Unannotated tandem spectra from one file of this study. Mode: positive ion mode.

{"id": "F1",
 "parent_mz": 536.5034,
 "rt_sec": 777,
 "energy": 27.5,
 "mass": [81.0697, 86.0962, 116.0703, 124.9997, 184.0732, 250.2529, 262.2526, 263.2562, 280.2629, 299.0610],
 "int": [3, 8, 3, 3, 58, 7, 100, 6, 10, 4]}

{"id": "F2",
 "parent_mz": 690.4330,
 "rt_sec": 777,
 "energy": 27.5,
 "mass": [60.0809, 86.0963, 87.0996, 88.0392, 116.0706, 124.9997, 184.0732, 185.0767, 186.0775, 505.3876],
 "int": [3, 13, 2, 2, 2, 5, 100, 13, 3, 2]}

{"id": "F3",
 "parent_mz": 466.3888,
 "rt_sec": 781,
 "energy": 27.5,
 "mass": [81.0698, 109.1011, 184.0731],
 "int": [85, 58, 100]}

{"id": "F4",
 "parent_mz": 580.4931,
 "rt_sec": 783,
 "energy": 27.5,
 "mass": [60.0810, 81.0696, 86.0963, 95.0851, 104.1067, 124.9996, 184.0731, 185.0766, 257.2111],
 "int": [3, 1, 13, 1, 2, 4, 100, 3, 2]}

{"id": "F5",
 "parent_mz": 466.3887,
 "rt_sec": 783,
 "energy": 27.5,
 "mass": [81.0698, 95.0853, 109.1010, 184.0731],
 "int": [100, 63, 60, 99]}

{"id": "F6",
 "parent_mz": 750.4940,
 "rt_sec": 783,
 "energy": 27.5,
 "mass": [60.0810, 86.0963, 104.1068, 116.0705, 124.9996, 184.0732, 185.0768],
 "int": [3, 12, 1, 1, 5, 100, 3]}

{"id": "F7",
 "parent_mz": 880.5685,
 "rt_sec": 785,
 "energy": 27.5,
 "mass": [86.0963, 124.9997, 184.0732, 185.0764],
 "int": [13, 6, 100, 2]}

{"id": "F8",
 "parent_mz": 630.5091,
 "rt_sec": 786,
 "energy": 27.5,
 "mass": [60.0809, 67.0543, 81.0697, 86.0962, 93.0699, 95.0854, 124.9997, 184.0731, 185.0765, 337.2729],
 "int": [3, 2, 3, 14, 2, 3, 6, 100, 3, 4]}

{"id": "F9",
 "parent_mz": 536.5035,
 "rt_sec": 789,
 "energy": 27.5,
 "mass": [81.0698, 86.0962, 95.0854, 125.0000, 184.0732, 250.2527, 262.2526, 263.2561, 280.2633, 299.0613],
 "int": [4, 10, 4, 4, 92, 8, 100, 6, 10, 7]}

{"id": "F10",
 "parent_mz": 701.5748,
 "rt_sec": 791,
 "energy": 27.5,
 "mass": [60.0810, 86.0963, 87.0996, 104.1068, 124.9997, 184.0732, 185.0767, 186.0781, 264.2685, 265.2715],
 "int": [4, 15, 2, 1, 7, 100, 16, 1, 2, 2]}

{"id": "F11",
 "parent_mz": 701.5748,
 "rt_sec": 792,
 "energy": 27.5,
 "mass": [60.0809, 86.0963, 87.0996, 124.9997, 184.0732, 185.0767, 186.0775, 264.2683, 265.2716],
 "int": [3, 15, 2, 7, 100, 16, 1, 6, 5]}

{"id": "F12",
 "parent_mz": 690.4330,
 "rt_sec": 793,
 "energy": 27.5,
 "mass": [60.0809, 86.0963, 88.0391, 104.1067, 116.0704, 124.9997, 184.0732, 185.0767, 186.0777, 505.3877],
 "int": [3, 12, 2, 1, 3, 4, 100, 11, 2, 2]}

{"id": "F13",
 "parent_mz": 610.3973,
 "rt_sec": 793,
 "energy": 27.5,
 "mass": [73.0467, 86.0963, 91.0572, 184.0732, 185.0766, 186.0775, 239.0949, 285.0089, 299.0612, 355.0694],
 "int": [8, 15, 10, 100, 28, 17, 10, 11, 11, 27]}

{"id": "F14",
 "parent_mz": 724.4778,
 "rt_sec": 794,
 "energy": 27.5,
 "mass": [60.0810, 86.0963, 124.9997, 184.0732, 185.0769],
 "int": [3, 14, 5, 100, 3]}

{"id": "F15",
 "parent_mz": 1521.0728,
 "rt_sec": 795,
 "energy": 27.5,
 "mass": [124.9996, 184.0731, 185.0766, 756.5519, 757.5556],
 "int": [8, 100, 7, 9, 10]}

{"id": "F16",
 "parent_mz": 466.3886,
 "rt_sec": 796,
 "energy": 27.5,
 "mass": [79.0540, 81.0698, 95.0855, 109.1008, 184.0734, 383.3282, 399.3259],
 "int": [44, 100, 61, 53, 90, 35, 44]}

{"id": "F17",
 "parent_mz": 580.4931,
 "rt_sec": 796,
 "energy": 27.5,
 "mass": [60.0810, 81.0698, 86.0963, 95.0854, 104.1069, 124.9997, 184.0732, 185.0769, 283.2265, 337.2735],
 "int": [3, 1, 14, 1, 1, 5, 100, 3, 4, 3]}

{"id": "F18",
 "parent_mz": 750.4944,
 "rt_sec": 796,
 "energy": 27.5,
 "mass": [59.0605, 60.0810, 86.0963, 88.0392, 116.0705, 124.9996, 184.0732, 185.0771, 236.0291, 520.4059],
 "int": [1, 3, 13, 2, 3, 5, 100, 3, 1, 1]}

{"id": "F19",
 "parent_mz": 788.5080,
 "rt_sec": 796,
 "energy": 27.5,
 "mass": [60.0810, 81.0697, 86.0963, 95.0853, 120.9660, 124.9996, 164.0083, 184.0732, 185.0768, 580.3606],
 "int": [3, 2, 12, 2, 8, 5, 4, 100, 3, 2]}

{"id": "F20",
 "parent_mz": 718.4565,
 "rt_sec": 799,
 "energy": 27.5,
 "mass": [60.0810, 86.0963, 87.0997, 104.1070, 124.9996, 146.9816, 184.0732, 185.0768, 186.0775, 222.0889],
 "int": [3, 17, 2, 2, 6, 2, 100, 20, 10, 2]}

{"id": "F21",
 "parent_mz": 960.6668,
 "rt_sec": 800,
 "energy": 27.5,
 "mass": [86.0963, 104.1069, 124.9997, 184.0732, 185.0768],
 "int": [13, 1, 5, 100, 2]}

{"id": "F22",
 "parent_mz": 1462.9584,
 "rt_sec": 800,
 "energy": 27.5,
 "mass": [124.9997, 184.0731, 557.4191, 558.4227, 623.5015, 624.5053, 680.4274, 681.4302, 700.4534, 806.5670],
 "int": [8, 100, 14, 12, 13, 7, 27, 25, 9, 7]}

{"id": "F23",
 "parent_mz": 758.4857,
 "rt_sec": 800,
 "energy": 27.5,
 "mass": [60.0809, 71.0728, 86.0963, 87.0996, 104.1067, 124.9996, 184.0731, 185.0767, 186.0776],
 "int": [4, 1, 16, 3, 1, 6, 100, 26, 10]}

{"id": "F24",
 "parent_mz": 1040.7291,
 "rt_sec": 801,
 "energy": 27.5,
 "mass": [86.0963, 124.9997, 184.0732, 185.0767, 806.5681],
 "int": [13, 7, 100, 2, 1]}

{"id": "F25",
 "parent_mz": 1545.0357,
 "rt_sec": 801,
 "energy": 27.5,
 "mass": [124.9997, 184.0731, 185.0766, 740.4836, 780.5165, 781.5198, 806.5674, 807.5710],
 "int": [9, 100, 5, 3, 3, 3, 5, 4]}

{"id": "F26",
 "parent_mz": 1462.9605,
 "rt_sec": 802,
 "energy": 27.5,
 "mass": [124.9996, 184.0731, 185.0768, 557.4193, 558.4226, 623.5009, 680.4272, 681.4305, 700.4532, 806.5674],
 "int": [8, 100, 6, 9, 8, 9, 20, 18, 7, 7]}

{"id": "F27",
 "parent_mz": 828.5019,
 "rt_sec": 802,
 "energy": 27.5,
 "mass": [60.0809, 71.0729, 79.0542, 86.0963, 91.0540, 124.9998, 146.9816, 184.0732, 580.3565, 645.4857],
 "int": [3, 3, 2, 38, 2, 5, 29, 100, 2, 8]}

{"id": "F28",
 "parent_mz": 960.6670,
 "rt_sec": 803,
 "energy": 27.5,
 "mass": [86.0963, 124.9997, 184.0732, 185.0767],
 "int": [13, 6, 100, 2]}

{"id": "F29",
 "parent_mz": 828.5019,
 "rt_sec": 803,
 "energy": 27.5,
 "mass": [60.0809, 71.0728, 81.0697, 86.0963, 91.0541, 124.9998, 146.9815, 184.0732, 185.0771, 645.4828],
 "int": [2, 5, 2, 34, 2, 5, 30, 100, 2, 7]}

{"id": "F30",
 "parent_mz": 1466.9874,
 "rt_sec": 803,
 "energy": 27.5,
 "mass": [124.9997, 184.0731, 185.0766, 660.4221, 661.4258, 703.5729, 806.5673, 807.5705],
 "int": [8, 100, 5, 2, 2, 2, 1, 2]}

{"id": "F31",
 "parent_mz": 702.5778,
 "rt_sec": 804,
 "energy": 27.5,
 "mass": [60.0810, 86.0963, 124.9996, 184.0732, 185.0768, 186.0775, 264.2683, 265.2717, 266.2750, 522.5161],
 "int": [3, 14, 5, 100, 8, 3, 26, 30, 12, 3]}

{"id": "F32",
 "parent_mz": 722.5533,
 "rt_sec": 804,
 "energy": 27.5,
 "mass": [86.0962, 117.9077, 121.0651, 124.9998, 184.0732, 185.0760, 190.7992, 225.0943, 403.0060, 722.5519],
 "int": [14, 3, 3, 4, 100, 4, 3, 3, 3, 32]}

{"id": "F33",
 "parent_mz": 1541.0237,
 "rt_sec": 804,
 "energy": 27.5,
 "mass": [124.9996, 184.0731, 185.0767, 700.4532, 701.4567, 702.4684, 742.4985, 743.5033, 806.5675, 807.5705],
 "int": [9, 100, 7, 3, 3, 1, 3, 3, 4, 4]}

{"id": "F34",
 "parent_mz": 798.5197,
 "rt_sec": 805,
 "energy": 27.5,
 "mass": [60.0809, 86.0963, 87.0998, 104.1068, 124.9998, 146.9815, 184.0732, 185.0768, 186.0778],
 "int": [4, 19, 3, 3, 7, 3, 100, 20, 8]}

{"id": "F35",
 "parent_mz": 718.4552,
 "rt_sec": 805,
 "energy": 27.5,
 "mass": [60.0810, 86.0963, 87.0996, 124.9998, 146.9815, 184.0732, 185.0768, 186.0776, 245.0180, 304.0905],
 "int": [4, 17, 2, 6, 5, 100, 18, 8, 2, 2]}

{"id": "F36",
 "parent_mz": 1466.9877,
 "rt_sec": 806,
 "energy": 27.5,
 "mass": [124.9997, 184.0731, 185.0766, 660.4224, 661.4257, 703.5731, 806.5679, 807.5712],
 "int": [8, 100, 5, 3, 2, 2, 1, 2]}

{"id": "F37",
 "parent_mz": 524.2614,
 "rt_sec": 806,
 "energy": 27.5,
 "mass": [60.0810, 86.0963, 87.0995, 124.9997, 184.0732, 185.0767, 524.2623],
 "int": [2, 12, 1, 4, 100, 15, 2]}

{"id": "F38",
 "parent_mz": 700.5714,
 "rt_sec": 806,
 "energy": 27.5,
 "mass": [60.0810, 86.0963, 124.9997, 184.0731, 185.0767, 264.2682],
 "int": [3, 15, 6, 100, 3, 2]}

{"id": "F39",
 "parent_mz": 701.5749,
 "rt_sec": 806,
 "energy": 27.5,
 "mass": [60.0810, 86.0963, 87.0996, 124.9997, 184.0731, 185.0767, 186.0776, 264.2682, 265.2715],
 "int": [3, 15, 2, 7, 100, 16, 1, 2, 1]}

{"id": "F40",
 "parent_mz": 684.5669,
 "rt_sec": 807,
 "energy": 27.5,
 "mass": [60.0810, 86.0963, 124.9996, 184.0732, 185.0771, 252.2680, 253.2720, 264.2682, 265.2715, 266.2749],
 "int": [3, 13, 5, 100, 3, 2, 2, 22, 26, 10]}

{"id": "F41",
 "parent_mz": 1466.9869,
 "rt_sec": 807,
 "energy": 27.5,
 "mass": [104.1068, 124.9996, 184.0731, 185.0766, 660.4221, 661.4254, 703.5731, 806.5674, 807.5709],
 "int": [1, 9, 100, 6, 3, 2, 1, 1, 2]}

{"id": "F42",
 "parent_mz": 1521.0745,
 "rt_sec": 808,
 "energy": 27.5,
 "mass": [124.9996, 184.0731, 185.0766, 756.5521, 757.5550],
 "int": [7, 100, 7, 9, 10]}

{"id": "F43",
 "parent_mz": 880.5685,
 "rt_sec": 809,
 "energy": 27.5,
 "mass": [86.0963, 104.1067, 124.9997, 184.0731, 185.0762],
 "int": [13, 1, 6, 100, 1]}

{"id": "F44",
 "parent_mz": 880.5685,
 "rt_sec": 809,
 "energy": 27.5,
 "mass": [86.0962, 124.9996, 184.0732, 185.0766],
 "int": [14, 6, 100, 2]}

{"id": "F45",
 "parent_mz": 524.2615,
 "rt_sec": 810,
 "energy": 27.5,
 "mass": [60.0809, 86.0963, 87.0996, 124.9996, 184.0731, 185.0766, 250.2525, 524.2612],
 "int": [2, 11, 1, 5, 100, 13, 1, 1]}

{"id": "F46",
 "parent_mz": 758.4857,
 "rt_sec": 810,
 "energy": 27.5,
 "mass": [60.0810, 71.0728, 86.0963, 87.0996, 104.1068, 124.9997, 184.0732, 185.0767, 186.0776],
 "int": [3, 1, 16, 4, 1, 7, 100, 24, 10]}

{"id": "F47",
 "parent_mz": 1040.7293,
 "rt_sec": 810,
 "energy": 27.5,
 "mass": [86.0963, 124.9997, 184.0731, 185.0769, 806.5651],
 "int": [14, 6, 100, 2, 2]}

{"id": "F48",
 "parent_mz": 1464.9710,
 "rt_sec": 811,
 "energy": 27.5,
 "mass": [124.9997, 184.0731, 185.0766, 660.4219, 700.4534, 701.4567, 806.5678, 807.5712],
 "int": [9, 100, 4, 4, 4, 4, 5, 4]}

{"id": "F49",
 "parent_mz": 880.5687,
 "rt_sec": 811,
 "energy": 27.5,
 "mass": [86.0963, 124.9995, 184.0731, 185.0765],
 "int": [14, 6, 100, 2]}

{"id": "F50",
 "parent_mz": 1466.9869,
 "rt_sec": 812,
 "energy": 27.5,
 "mass": [124.9997, 184.0731, 185.0767, 660.4222, 661.4253, 703.5729, 806.5670, 807.5729],
 "int": [8, 100, 5, 3, 2, 2, 1, 2]}

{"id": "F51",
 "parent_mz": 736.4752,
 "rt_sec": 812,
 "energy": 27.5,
 "mass": [60.0810, 71.0728, 86.0963, 104.1068, 124.9996, 146.9813, 184.0732, 185.0769, 186.0779, 553.3844],
 "int": [3, 1, 17, 4, 6, 2, 100, 5, 3, 3]}

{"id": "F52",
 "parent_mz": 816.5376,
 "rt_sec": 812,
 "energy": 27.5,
 "mass": [60.0810, 67.0543, 79.0541, 81.0698, 86.0963, 91.0541, 93.0698, 95.0854, 124.9997, 184.0732],
 "int": [3, 4, 3, 4, 12, 3, 2, 3, 6, 100]}

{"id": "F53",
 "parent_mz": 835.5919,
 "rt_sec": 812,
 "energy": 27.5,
 "mass": [60.0809, 86.0963, 87.0996, 104.1068, 124.9997, 184.0731, 185.0767, 186.0776, 187.0804, 207.9977],
 "int": [5, 21, 5, 3, 8, 100, 28, 17, 2, 2]}

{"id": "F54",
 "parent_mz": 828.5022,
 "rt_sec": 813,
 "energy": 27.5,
 "mass": [67.0542, 71.0731, 81.0698, 86.0963, 91.0540, 95.0855, 125.0000, 146.9816, 184.0732, 645.4828],
 "int": [3, 6, 4, 50, 4, 3, 4, 45, 100, 11]}

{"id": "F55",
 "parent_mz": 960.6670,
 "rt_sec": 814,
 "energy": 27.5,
 "mass": [86.0962, 124.9998, 184.0732, 185.0764],
 "int": [14, 5, 100, 2]}

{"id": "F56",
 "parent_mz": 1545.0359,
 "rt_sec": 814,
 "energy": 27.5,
 "mass": [124.9997, 184.0731, 185.0766, 740.4840, 780.5159, 781.5192, 806.5674, 807.5710],
 "int": [8, 100, 5, 3, 4, 4, 5, 4]}

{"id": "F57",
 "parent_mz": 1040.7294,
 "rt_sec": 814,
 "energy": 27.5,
 "mass": [86.0963, 124.9996, 184.0731, 806.5593],
 "int": [13, 7, 100, 2]}

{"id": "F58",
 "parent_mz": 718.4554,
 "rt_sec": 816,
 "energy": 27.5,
 "mass": [60.0810, 86.0963, 87.0994, 124.9997, 146.9816, 184.0732, 185.0768, 186.0776, 245.0189, 304.0915],
 "int": [3, 18, 3, 5, 8, 100, 19, 8, 4, 3]}

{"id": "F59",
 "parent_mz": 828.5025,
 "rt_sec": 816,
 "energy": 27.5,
 "mass": [60.0808, 71.0728, 81.0696, 86.0963, 124.9997, 146.9817, 184.0732, 185.0766, 580.3593, 645.4817],
 "int": [3, 3, 1, 24, 5, 15, 100, 1, 2, 3]}

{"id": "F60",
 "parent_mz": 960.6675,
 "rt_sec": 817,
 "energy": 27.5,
 "mass": [86.0963, 124.9997, 184.0732, 185.0768],
 "int": [14, 6, 100, 2]}

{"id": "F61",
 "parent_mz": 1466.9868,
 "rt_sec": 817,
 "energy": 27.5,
 "mass": [124.9997, 184.0731, 185.0766, 186.0780, 660.4223, 661.4253, 806.5670, 807.5697],
 "int": [9, 100, 7, 1, 3, 3, 1, 2]}

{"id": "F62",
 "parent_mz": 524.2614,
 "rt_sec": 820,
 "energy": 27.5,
 "mass": [60.0810, 86.0963, 87.0996, 124.9996, 184.0731, 185.0766, 250.2525, 285.2417, 524.2590],
 "int": [3, 12, 1, 5, 100, 12, 5, 3, 2]}

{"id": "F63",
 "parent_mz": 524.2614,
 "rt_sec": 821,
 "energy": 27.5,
 "mass": [60.0810, 86.0962, 87.0994, 124.9996, 184.0731, 185.0767, 524.2623],
 "int": [3, 11, 1, 5, 100, 15, 1]}

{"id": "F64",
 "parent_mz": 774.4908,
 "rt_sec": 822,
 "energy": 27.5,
 "mass": [60.0809, 86.0963, 104.1070, 124.9997, 184.0732, 185.0766, 580.3586],
 "int": [3, 13, 1, 5, 100, 2, 1]}

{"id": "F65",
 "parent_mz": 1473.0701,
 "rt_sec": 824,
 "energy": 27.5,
 "mass": [104.1068, 124.9997, 184.0732, 185.0766, 732.5528, 733.5559],
 "int": [1, 7, 100, 8, 7, 7]}

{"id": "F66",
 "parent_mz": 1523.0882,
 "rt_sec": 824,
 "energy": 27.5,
 "mass": [124.9997, 184.0731, 185.0766, 782.5679, 783.5709, 784.5776],
 "int": [7, 100, 7, 9, 10, 1]}

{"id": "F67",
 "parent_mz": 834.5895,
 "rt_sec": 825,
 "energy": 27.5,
 "mass": [60.0810, 86.0963, 87.0994, 120.9658, 124.9997, 184.0732, 185.0767, 186.0778],
 "int": [4, 17, 3, 1, 8, 100, 20, 7]}

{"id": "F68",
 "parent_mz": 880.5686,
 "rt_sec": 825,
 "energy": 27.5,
 "mass": [86.0963, 124.9997, 184.0732, 185.0768],
 "int": [12, 4, 100, 1]}

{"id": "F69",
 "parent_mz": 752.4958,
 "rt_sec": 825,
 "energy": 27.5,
 "mass": [60.0810, 86.0963, 87.0996, 104.1069, 124.9997, 184.0732, 185.0769, 186.0777],
 "int": [3, 18, 2, 2, 6, 100, 17, 7]}

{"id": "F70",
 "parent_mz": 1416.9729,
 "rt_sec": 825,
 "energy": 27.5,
 "mass": [98.9840, 104.1069, 124.9997, 184.0732, 185.0766, 634.4069, 635.4103, 782.5670, 783.5710],
 "int": [2, 1, 9, 100, 8, 4, 3, 2, 3]}

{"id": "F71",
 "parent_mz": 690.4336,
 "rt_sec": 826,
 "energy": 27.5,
 "mass": [60.0810, 86.0963, 104.1066, 124.9997, 146.9815, 184.0731, 185.0768, 222.0889, 549.4865],
 "int": [2, 14, 1, 6, 1, 100, 3, 1, 2]}

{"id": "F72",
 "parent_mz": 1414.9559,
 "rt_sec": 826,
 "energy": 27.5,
 "mass": [98.9840, 104.1068, 124.9997, 184.0731, 185.0765, 634.4066, 674.4378, 675.4415, 782.5677, 783.5710],
 "int": [2, 1, 8, 100, 3, 5, 2, 2, 5, 2]}

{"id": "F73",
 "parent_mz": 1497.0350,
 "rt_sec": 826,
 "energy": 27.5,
 "mass": [104.1068, 124.9997, 184.0731, 185.0767, 198.0887, 714.4698, 715.4724, 782.5663, 783.5697],
 "int": [1, 9, 100, 7, 1, 3, 3, 2, 2]}

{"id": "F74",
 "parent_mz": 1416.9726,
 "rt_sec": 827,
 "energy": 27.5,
 "mass": [98.9840, 104.1068, 124.9996, 184.0731, 185.0766, 198.0887, 634.4061, 635.4099, 782.5673, 783.5707],
 "int": [2, 1, 9, 100, 8, 1, 5, 4, 2, 3]}

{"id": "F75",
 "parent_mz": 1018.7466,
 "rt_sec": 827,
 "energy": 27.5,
 "mass": [86.0963, 104.1067, 124.9998, 184.0732, 185.0767, 782.5653],
 "int": [13, 1, 7, 100, 3, 2]}

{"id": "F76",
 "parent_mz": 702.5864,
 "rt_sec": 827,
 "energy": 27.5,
 "mass": [60.0810, 86.0963, 104.1069, 124.9997, 184.0731, 185.0767, 522.5240],
 "int": [2, 11, 1, 4, 100, 2, 1]}

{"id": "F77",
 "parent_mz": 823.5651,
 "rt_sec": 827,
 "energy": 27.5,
 "mass": [60.0809, 86.0963, 87.0995, 104.1066, 124.9998, 184.0732, 185.0767],
 "int": [3, 17, 1, 2, 6, 100, 11]}

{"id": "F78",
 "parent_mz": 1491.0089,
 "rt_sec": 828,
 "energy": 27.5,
 "mass": [124.9997, 184.0732, 185.0767, 674.4379, 675.4414, 676.4530, 716.4833, 717.4889, 782.5682, 783.5717],
 "int": [10, 100, 8, 3, 3, 2, 2, 1, 3, 3]}

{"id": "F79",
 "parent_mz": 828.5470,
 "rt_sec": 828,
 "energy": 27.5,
 "mass": [60.0809, 71.0730, 86.0963, 104.1067, 124.9996, 146.9816, 184.0732, 185.0765, 230.0785, 645.4819],
 "int": [3, 2, 15, 1, 5, 6, 100, 2, 12, 1]}

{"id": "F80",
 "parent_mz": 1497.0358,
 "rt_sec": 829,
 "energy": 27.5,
 "mass": [104.1068, 124.9997, 184.0731, 185.0766, 198.0889, 714.4692, 715.4722, 782.5674, 783.5708],
 "int": [1, 10, 100, 7, 1, 4, 4, 5, 2]}

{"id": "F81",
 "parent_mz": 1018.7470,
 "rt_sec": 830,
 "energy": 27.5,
 "mass": [71.0728, 86.0963, 124.9997, 184.0732, 185.0769, 782.5715],
 "int": [1, 13, 6, 100, 2, 2]}

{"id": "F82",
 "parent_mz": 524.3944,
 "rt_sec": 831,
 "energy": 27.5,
 "mass": [60.0810, 81.0698, 86.0963, 95.0853, 124.9997, 169.1009, 184.0732, 185.0768, 250.2525, 285.2419],
 "int": [2, 1, 10, 1, 4, 2, 100, 14, 2, 10]}

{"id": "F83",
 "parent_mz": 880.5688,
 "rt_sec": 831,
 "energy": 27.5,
 "mass": [86.0963, 98.3449, 124.9995, 184.0731],
 "int": [13, 2, 5, 100]}

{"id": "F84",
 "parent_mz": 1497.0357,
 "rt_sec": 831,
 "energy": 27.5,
 "mass": [124.9997, 184.0731, 185.0766, 714.4695, 715.4717, 758.5679, 782.5675, 783.5710],
 "int": [9, 100, 4, 2, 2, 1, 8, 1]}

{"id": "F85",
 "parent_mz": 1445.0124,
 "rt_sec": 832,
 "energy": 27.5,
 "mass": [124.9997, 184.0732, 185.0768, 186.0776, 706.5346, 714.4698, 782.5675, 783.5723],
 "int": [8, 100, 5, 1, 1, 1, 5, 1]}

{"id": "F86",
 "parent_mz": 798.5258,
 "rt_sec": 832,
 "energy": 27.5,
 "mass": [60.0809, 71.0731, 86.0963, 104.1067, 124.9996, 184.0731, 185.0766],
 "int": [3, 1, 16, 1, 6, 100, 3]}

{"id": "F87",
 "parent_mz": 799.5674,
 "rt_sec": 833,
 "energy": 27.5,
 "mass": [60.0810, 86.0963, 87.0996, 104.1067, 124.9997, 184.0732, 185.0768],
 "int": [3, 15, 2, 2, 7, 100, 13]}

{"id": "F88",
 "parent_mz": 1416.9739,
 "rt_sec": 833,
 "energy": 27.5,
 "mass": [98.9840, 124.9996, 184.0731, 185.0767, 634.4061, 635.4100, 650.4387, 782.5660, 783.5732],
 "int": [2, 9, 100, 8, 2, 2, 1, 1, 2]}

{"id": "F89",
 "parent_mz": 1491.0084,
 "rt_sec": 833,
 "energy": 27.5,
 "mass": [104.1068, 124.9997, 184.0731, 185.0766, 674.4383, 675.4418, 676.4521, 782.5669, 783.5701, 1457.0070],
 "int": [1, 9, 100, 7, 4, 4, 1, 3, 3, 1]}

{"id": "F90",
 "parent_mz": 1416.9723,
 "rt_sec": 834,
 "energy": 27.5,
 "mass": [98.9840, 104.1068, 124.9997, 184.0732, 185.0766, 198.0888, 634.4065, 635.4100, 782.5674, 783.5714],
 "int": [2, 1, 8, 100, 8, 1, 5, 4, 2, 3]}

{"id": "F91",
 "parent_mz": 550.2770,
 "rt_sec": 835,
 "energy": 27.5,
 "mass": [60.0810, 86.0963, 124.9997, 184.0732, 185.0771, 327.0773, 383.1401, 439.2030, 495.2652, 550.2761],
 "int": [2, 13, 5, 100, 2, 4, 3, 4, 8, 1]}

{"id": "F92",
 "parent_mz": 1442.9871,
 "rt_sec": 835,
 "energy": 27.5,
 "mass": [104.1069, 124.9996, 184.0731, 185.0767, 634.4071, 635.4089, 660.4243, 661.4284, 782.5663, 783.5707],
 "int": [1, 9, 100, 7, 2, 1, 2, 1, 2, 1]}

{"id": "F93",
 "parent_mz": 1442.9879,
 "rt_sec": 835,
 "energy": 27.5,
 "mass": [124.9997, 184.0731, 185.0766, 634.4067, 635.4130, 660.4211, 661.4236, 782.5677, 783.5711, 809.5873],
 "int": [8, 100, 7, 2, 2, 2, 1, 1, 2, 1]}

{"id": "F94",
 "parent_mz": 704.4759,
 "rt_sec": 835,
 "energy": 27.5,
 "mass": [60.0810, 86.0963, 87.0997, 104.1067, 124.9997, 184.0732, 185.0768, 186.0777],
 "int": [3, 11, 1, 1, 5, 100, 13, 1]}

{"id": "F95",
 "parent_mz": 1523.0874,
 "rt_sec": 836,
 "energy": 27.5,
 "mass": [124.9996, 184.0731, 185.0765, 782.5677, 783.5708, 784.5768],
 "int": [8, 100, 7, 9, 10, 1]}

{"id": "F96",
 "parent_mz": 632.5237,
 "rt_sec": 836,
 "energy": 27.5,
 "mass": [67.0543, 81.0698, 86.0963, 91.0541, 95.0854, 124.9996, 184.0731, 313.2732, 337.2729, 491.3724],
 "int": [3, 4, 12, 3, 4, 4, 100, 3, 6, 8]}

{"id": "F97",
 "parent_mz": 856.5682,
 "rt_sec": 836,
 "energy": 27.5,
 "mass": [60.0809, 86.0963, 124.9995, 184.0732, 185.0767],
 "int": [3, 14, 5, 100, 2]}

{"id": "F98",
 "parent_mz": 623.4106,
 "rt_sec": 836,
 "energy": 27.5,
 "mass": [60.0810, 81.0695, 86.0963, 87.0996, 124.9997, 184.0731, 185.0768, 186.0773],
 "int": [3, 1, 13, 2, 6, 100, 21, 2]}

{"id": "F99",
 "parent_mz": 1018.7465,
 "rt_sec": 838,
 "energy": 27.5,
 "mass": [86.0963, 124.9996, 184.0731, 185.0765, 782.5630],
 "int": [13, 6, 100, 2, 1]}

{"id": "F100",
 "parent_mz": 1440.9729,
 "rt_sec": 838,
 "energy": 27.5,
 "mass": [104.1068, 124.9997, 184.0731, 185.0767, 634.4068, 660.4229, 674.4392, 675.4411, 782.5638, 783.5693],
 "int": [1, 9, 100, 6, 2, 2, 3, 2, 2, 2]}
